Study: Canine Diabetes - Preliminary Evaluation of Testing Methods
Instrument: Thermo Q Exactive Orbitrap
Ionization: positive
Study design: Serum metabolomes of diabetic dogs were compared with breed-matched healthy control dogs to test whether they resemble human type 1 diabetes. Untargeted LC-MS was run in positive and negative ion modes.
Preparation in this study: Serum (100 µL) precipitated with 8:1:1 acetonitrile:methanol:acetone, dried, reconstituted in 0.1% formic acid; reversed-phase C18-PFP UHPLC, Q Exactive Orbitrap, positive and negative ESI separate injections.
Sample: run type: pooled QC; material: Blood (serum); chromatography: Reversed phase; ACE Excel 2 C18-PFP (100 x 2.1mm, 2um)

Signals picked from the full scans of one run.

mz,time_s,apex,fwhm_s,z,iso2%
129.0908,466,1.7e6,2,1,-
89.5066,466,1.2e6,4,-,-
289.1613,466,3.2e5,2,1,-
267.1795,466,3.1e5,2,1,-
134.0542,466,2.6e5,2,-,-
284.2060,466,2.3e5,3,1,-
145.5621,466,2.9e5,2,-,-
372.1854,466,2.9e5,2,1,-
138.0911,467,1.5e6,3,1,-
115.0752,467,1.5e6,3,1,-
309.1799,467,2.3e5,2,1,-
217.1064,468,1.4e6,2,1,-
178.0621,468,4.0e5,2,2,-
157.5489,468,3.1e5,2,2,-
228.0624,468,1.0e6,2,1,-
97.9913,468,5.2e5,177,-,-
146.0597,468,4.8e5,2,-,-
163.5438,468,2.4e5,2,-,-
102.0609,468,2.3e5,18,-,-
199.9871,468,5.9e5,159,-,-
70.0125,469,1.2e6,46,-,-
158.0961,469,6.1e5,4,1,-
74.0601,469,3.9e5,44,-,-
130.1588,469,1.2e6,3,1,-
82.0220,469,5.6e5,1,-,-
402.2323,469,4.3e5,2,1,-
97.5144,469,3.3e5,15,-,-
98.9842,469,2.4e5,121,-,-
79.0178,469,3.9e5,2,-,-
82.0221,470,4.9e5,2,-,-
156.1016,470,7.5e5,2,1,-
244.1536,470,6.2e5,2,1,-
155.0699,470,4.3e5,2,1,-
437.2346,471,3.6e5,2,1,-
415.2526,471,3.0e5,2,1,-
143.0700,471,1.2e6,2,1,-
125.0595,471,6.4e5,2,1,-
161.5569,471,5.1e5,2,2,-
129.5359,471,5.1e5,2,-,-
141.5456,471,4.6e5,2,-,-
79.0178,471,4.2e5,2,-,-
243.1330,471,3.9e5,2,1,-
240.0535,471,3.6e5,2,1,-
161.0805,471,3.2e5,2,-,-
120.5305,471,2.3e5,2,-,-
267.1194,471,2.5e5,2,1,-
89.5066,472,1.1e6,3,-,-
173.1168,472,8.3e5,2,1,-
155.1063,472,4.9e5,2,1,-
218.1744,472,4.1e5,2,1,-
190.1434,472,2.4e5,2,-,-
180.0700,473,1.0e6,2,2,-
167.0524,473,8.3e5,2,2,-
158.0468,473,5.0e5,2,2,-
74.0600,473,4.1e5,4,-,-
379.2020,473,3.9e5,2,2,-
79.0178,473,5.4e5,4,-,-
248.1485,474,1.2e6,2,1,-
89.5066,474,1.1e6,4,-,-
276.1797,474,9.6e5,2,1,-
177.0907,474,4.1e5,2,1,-
155.5514,474,1.5e6,2,2,-
176.0646,474,8.2e5,2,2,-
167.0594,474,3.4e5,2,2,-
164.5568,474,3.4e5,1,2,-
245.1852,475,1.4e6,2,1,-
268.1535,475,1.3e6,2,1,-
196.0389,476,1.1e6,2,1,-
216.1377,476,8.9e5,2,1,-
159.5414,476,7.0e5,2,2,-
219.5516,476,4.4e5,1,2,-
259.0383,476,3.3e5,2,1,-
155.0123,476,3.0e5,2,-,-
118.0650,476,2.8e5,2,-,-
171.0493,476,1.3e6,2,2,-
208.1326,476,2.9e5,2,1,-
381.1145,476,2.4e5,2,1,-
79.0178,476,4.5e5,2,-,-
241.5646,476,3.6e5,1,2,-
287.0993,477,1.4e6,2,1,2
337.0883,477,2.7e5,4,1,-
193.0624,477,1.9e6,2,2,-
172.5491,477,1.7e6,2,2,-
130.0495,477,4.7e5,2,1,-
181.5544,477,8.1e5,2,2,-
180.5353,477,3.6e5,2,2,-
328.2321,477,2.8e5,3,-,-
155.0699,477,6.4e5,2,1,-
192.1048,477,3.1e5,2,-,-
149.5515,477,2.6e5,2,-,-
183.1012,477,2.6e5,2,-,-
201.1117,478,7.9e5,2,1,-
114.1276,478,6.2e5,2,1,-
219.1221,478,4.9e5,2,1,-
446.2587,478,3.1e5,2,1,-
188.0702,478,6.1e5,2,1,-
515.2623,478,5.4e5,2,1,-
481.2613,478,2.3e5,2,1,-
151.5490,478,1.5e6,2,2,-
142.5437,478,1.4e6,2,-,-
79.0178,478,4.3e5,3,-,-
224.0800,478,3.8e5,1,2,-
284.0796,478,2.6e5,2,1,-
476.3058,479,1.1e6,2,1,5
129.0545,479,5.1e5,2,-,-
111.0434,479,3.3e5,1,-,-
222.1331,479,3.1e5,2,-,-
285.0991,479,3.0e5,3,1,-
246.1694,479,1.5e6,3,1,-
213.1116,479,3.8e5,2,1,-
82.0221,480,5.1e5,9,-,-
250.0638,480,4.0e5,2,1,-
89.5067,480,1.2e6,6,-,-
139.0751,480,8.0e5,2,1,-
102.0063,480,2.4e5,17,-,-
265.1540,480,2.9e5,2,1,-
155.1175,481,5.0e5,2,1,-
141.0907,481,4.3e5,2,1,-
79.0178,481,3.9e5,3,-,-
82.5371,482,4.8e5,11,-,-
97.5144,482,3.3e5,79,-,-
239.0884,482,3.1e5,3,1,-
174.1121,482,7.0e5,2,1,-
82.0221,482,5.5e5,2,-,-
128.1068,482,2.6e5,2,-,-
211.1435,483,2.6e5,2,1,-
227.1272,483,7.9e5,2,1,-
149.0231,483,7.1e5,3,1,-
245.1377,483,5.6e5,2,1,-
171.5645,483,5.4e5,2,2,-
243.1332,483,4.2e5,2,1,-
167.0330,483,3.4e5,2,1,-
144.0203,483,2.8e5,2,-,-
285.1302,483,2.3e5,2,-,-
129.0908,484,2.8e5,3,-,-
227.0884,485,1.8e6,2,1,-
205.1066,485,1.8e6,2,1,-
245.1853,485,1.3e6,2,1,-
151.5490,485,8.1e5,2,2,-
129.0545,485,3.8e5,2,-,-
218.1380,485,1.1e6,2,1,-
215.0748,485,5.5e5,1,2,-
142.5437,485,1.6e6,2,-,-
105.0698,485,3.7e5,2,1,-
160.0965,485,3.0e5,2,-,-
156.0481,485,2.7e5,2,-,-
141.0907,486,1.6e6,2,1,-
395.1667,486,1.4e6,2,1,3
206.0697,486,1.3e6,1,2,-
520.3320,486,8.3e5,2,1,-
133.5383,486,6.9e5,2,-,-
162.0378,486,6.4e5,2,2,-
282.0415,486,3.3e5,2,1,17
146.0631,486,3.0e5,2,-,-
216.1225,486,2.9e5,2,-,-
403.1854,486,1.2e6,1,1,5
174.5649,486,1.0e6,2,2,-
266.0691,486,7.2e5,2,1,-
225.0518,486,6.2e5,2,1,9
406.2041,486,3.0e5,1,1,-
146.0929,486,6.6e5,2,1,-
79.0178,486,5.0e5,3,-,-
173.1069,486,2.4e5,2,-,-
171.0913,486,6.6e5,2,1,-
146.0594,486,3.4e5,2,-,-
207.0624,487,6.5e5,2,1,-
185.0804,487,1.2e6,2,1,-
231.1221,487,5.7e5,2,1,-
153.0438,487,4.1e5,2,2,-
329.1561,487,2.8e5,2,1,-
167.0698,487,2.7e5,2,1,-
372.2583,487,2.6e5,3,1,-
202.1068,487,3.5e5,2,1,-
139.0752,487,2.5e5,3,-,-
102.0062,487,2.5e5,11,-,-
89.5066,487,1.1e6,3,-,-
227.1272,488,5.7e5,2,1,-
82.0221,488,5.6e5,2,-,-
171.5645,488,3.4e5,2,2,-
156.1380,488,4.8e5,2,1,-
79.0178,488,3.7e5,2,-,-
245.1377,488,3.4e5,2,1,-
174.1485,489,5.3e5,2,1,-
89.5067,489,1.2e6,3,-,-
152.0703,490,2.2e5,2,-,-
211.1436,490,7.1e5,2,1,-
79.0178,490,3.9e5,1,-,-
359.5252,490,3.8e5,3,3,-
173.1169,491,6.9e5,2,1,-
155.1063,491,4.2e5,3,1,-
147.0620,491,3.0e5,2,-,-
137.0959,491,2.9e5,2,1,-
82.5371,491,4.6e5,18,-,-
195.0989,491,4.3e5,2,1,-
79.0178,491,3.8e5,1,-,-
190.1434,491,2.9e5,2,1,-
267.1196,491,2.5e5,2,1,-
150.0911,492,1.6e6,2,1,-
222.1483,492,7.0e5,2,1,-
564.3581,492,4.2e5,2,1,8
153.0438,493,1.4e6,4,2,-
207.0623,493,1.2e6,2,1,-
149.0594,493,5.0e5,2,1,-
121.0646,493,2.3e5,4,-,-
211.1435,493,1.2e6,2,1,-
82.0221,493,5.8e5,4,-,-
170.1172,493,1.2e6,2,1,-
188.1276,493,1.1e6,2,1,-
210.1097,493,3.7e5,2,1,-
128.1068,493,2.7e5,2,-,-
132.1017,493,2.4e5,2,-,-
174.1121,494,1.4e6,2,1,-
291.1444,494,3.5e5,2,1,-
147.5596,494,2.9e5,2,-,-
269.1354,494,2.5e5,2,-,-
234.1310,494,1.7e6,2,1,-
154.9899,494,4.7e5,176,-,-
89.5067,494,1.2e6,2,-,-
79.0178,494,4.0e5,3,-,-
263.1383,495,7.4e5,2,1,-
167.0699,495,1.5e6,2,1,-
153.0907,495,1.8e6,3,1,-
175.0726,495,4.1e5,3,1,-
102.0073,495,2.6e5,8,-,-
230.1381,495,1.2e6,3,1,-
237.0517,495,4.7e5,3,1,7
89.5066,496,1.2e6,1,-,-
79.0178,496,4.0e5,3,-,-
160.0516,496,1.1e6,2,2,-
419.1666,496,2.5e5,2,1,-
334.0159,497,3.4e5,4,1,-
187.0961,497,1.3e6,2,1,-
163.0568,497,1.2e6,2,2,-
205.1066,497,6.9e5,2,1,-
190.1434,497,6.3e5,2,1,-
153.1271,497,3.5e5,2,1,-
227.0886,497,3.1e5,2,1,-
151.5489,497,2.7e5,2,2,-
101.0234,497,2.3e5,2,-,-
354.1935,498,1.7e6,3,3,-
155.1063,498,1.6e6,2,1,-
147.0620,498,1.5e6,2,-,-
105.0908,498,3.8e5,2,-,-
119.0854,498,3.1e5,2,1,-
147.5639,498,2.4e5,2,-,-
167.5752,498,2.4e5,2,2,-
102.0067,498,2.3e5,3,-,-
137.0959,498,1.3e6,2,1,-
530.7873,498,2.5e5,3,2,-
89.5067,498,1.2e6,2,-,-
195.0989,498,3.7e5,2,-,-
83.5169,498,2.3e5,3,-,-
139.0751,499,3.1e5,4,-,-
137.1322,500,4.5e5,3,1,-
271.1145,500,3.8e5,2,1,-
143.1064,500,4.3e5,2,1,-
82.0221,501,5.6e5,9,-,-
79.0178,501,3.5e5,2,-,-
89.5067,501,1.2e6,2,-,-
234.1311,501,3.7e5,2,1,-
194.1148,502,7.4e5,6,-,-
83.5169,502,2.4e5,2,-,-
209.1143,502,2.7e5,4,-,-
216.1589,502,1.2e6,2,1,-
153.0907,502,1.1e6,2,1,-
143.0701,502,3.2e5,2,1,-
202.1433,502,2.9e5,2,1,-
146.0542,502,3.9e5,2,-,-
102.0062,502,2.6e5,4,-,-
141.0439,502,2.3e5,2,-,-
89.5066,503,1.3e6,2,-,-
123.0487,503,4.3e5,31,-,-
211.1435,503,6.6e5,2,1,-
264.1950,503,8.8e5,2,1,-
159.1013,503,5.8e5,2,1,-
295.1144,503,5.1e5,2,1,-
140.0543,503,3.3e5,2,-,-
81.0697,504,5.6e5,1,-,-
74.0601,504,5.2e5,30,-,-
172.1328,504,5.9e5,11,1,-
79.0540,504,2.5e5,1,-,-
227.1271,504,5.2e5,2,-,-
133.5384,504,1.6e6,2,-,-
282.0415,504,9.9e5,2,1,19
101.0233,504,3.8e5,2,-,-
105.0698,504,1.9e6,2,1,-
226.5827,504,1.9e6,2,2,-
218.1381,504,1.3e6,3,1,-
417.1485,504,1.2e6,2,1,-
216.1225,504,1.2e6,2,1,-
81.0697,504,9.8e5,2,1,-
162.0378,504,9.6e5,2,2,-
225.0519,504,7.8e5,2,1,11
246.1330,504,5.1e5,2,-,-
427.1037,504,3.5e5,2,-,-
395.1681,504,2.8e5,2,1,-
210.1116,504,2.5e5,2,-,-
272.0865,504,2.4e5,3,-,-
208.0662,504,2.3e5,2,2,-
266.0692,504,1.4e6,2,1,-
146.0629,504,9.9e5,2,-,-
411.1317,504,9.3e5,2,1,-
95.0854,504,9.1e5,2,1,-
205.0971,504,7.0e5,3,-,-
151.5491,504,5.5e5,2,2,-
156.0479,504,5.4e5,2,2,-
118.0650,504,5.4e5,2,1,-
79.0541,504,3.9e5,1,-,-
198.0806,504,3.0e5,2,2,-
230.1381,504,2.6e5,3,-,-
373.1847,504,2.3e5,2,-,-
175.0667,505,5.7e5,2,-,-
231.0598,505,5.4e5,2,-,-
143.0454,505,3.1e5,3,-,-
145.0462,505,3.0e5,3,-,-
146.5642,505,2.3e5,2,-,-
251.1847,505,3.3e5,4,-,-
143.1065,505,1.0e6,2,1,-
201.1118,505,7.4e5,2,1,-
219.1223,505,7.0e5,2,1,-
183.1017,505,4.5e5,2,1,-
125.0959,505,4.3e5,2,-,-
273.1665,505,3.5e5,4,1,-
241.1044,505,3.0e5,2,-,-
79.0178,505,4.4e5,2,-,-
89.5066,505,1.1e6,2,-,-
459.2553,505,2.5e5,1,1,-
167.1062,506,2.3e5,3,-,-
279.1697,506,3.3e5,2,1,-
271.1148,506,2.8e5,2,-,-
145.1221,506,1.6e6,2,1,-
99.0138,506,2.7e5,6,-,-
153.5778,506,4.3e5,2,2,-
89.5067,507,1.2e6,1,-,-
133.0647,507,7.2e5,2,-,-
79.0178,507,3.4e5,1,-,-
194.1149,507,7.1e5,4,1,-
82.0221,507,5.8e5,6,-,-
184.1328,507,7.8e5,2,1,-
224.1252,507,4.5e5,2,1,-
215.1273,507,1.5e6,2,1,-
233.1378,507,6.1e5,2,1,-
197.1167,507,4.6e5,2,1,-
177.0724,507,3.3e5,2,2,-
168.0672,507,2.9e5,2,2,-
255.1198,507,2.7e5,2,1,-
156.5593,508,4.4e5,2,2,-
102.0061,508,2.6e5,3,-,-
357.2348,508,2.5e5,2,2,-
70.0125,508,1.0e6,28,-,-
207.1586,509,2.5e5,8,-,-
229.1406,509,2.3e5,7,-,-
79.0178,509,3.1e5,3,-,-
161.5752,509,2.7e5,2,-,-
240.0901,509,2.4e5,2,-,-
141.0620,510,1.2e6,2,-,-
161.1169,510,4.2e5,2,1,-
97.1012,510,3.1e5,2,-,-
459.2556,510,2.7e5,3,1,-
152.5700,510,2.6e5,2,2,-
138.0128,510,1.2e6,2,-,-
88.0393,510,5.9e5,2,-,-
150.0226,510,5.5e5,2,2,-
213.0177,510,2.8e5,2,-,-
313.0710,510,2.3e5,2,-,-
116.0341,511,7.4e5,2,1,-
129.0075,511,7.3e5,2,-,-
132.0290,511,7.3e5,2,1,-
160.0237,511,4.8e5,2,-,-
197.0077,511,4.3e5,2,-,-
170.0339,511,4.0e5,2,2,-
140.0543,511,3.1e5,2,-,-
149.5514,511,1.2e6,2,-,-
89.5066,511,1.1e6,1,-,-
127.5259,511,5.2e5,2,-,-
217.5516,511,4.4e5,1,2,-
102.0071,511,2.5e5,3,-,-
236.1486,511,5.9e5,2,1,-
143.0701,511,5.6e5,2,1,-
158.5567,511,9.6e5,2,2,-
283.1145,511,4.4e5,2,1,-
148.5534,513,1.7e6,2,-,-
254.0693,513,8.7e5,2,1,-
214.5827,513,7.2e5,1,2,-
270.0416,513,6.2e5,2,1,9
140.0630,513,3.1e5,2,-,-
159.5597,513,3.0e5,2,2,-
194.0696,513,1.5e6,1,2,-
136.5438,513,9.5e5,2,-,-
127.5384,513,7.3e5,2,-,-
129.0908,513,4.2e5,2,1,-
387.1317,513,3.9e5,2,1,-
139.0752,513,3.7e5,3,-,-
111.0803,514,4.6e5,2,1,-
169.0856,514,1.5e6,2,1,-
191.0674,514,4.1e5,2,1,-
280.1537,514,1.3e6,2,1,-
89.5067,514,1.2e6,3,-,-
181.0855,515,3.2e5,2,1,-
216.1226,515,2.4e5,3,-,-
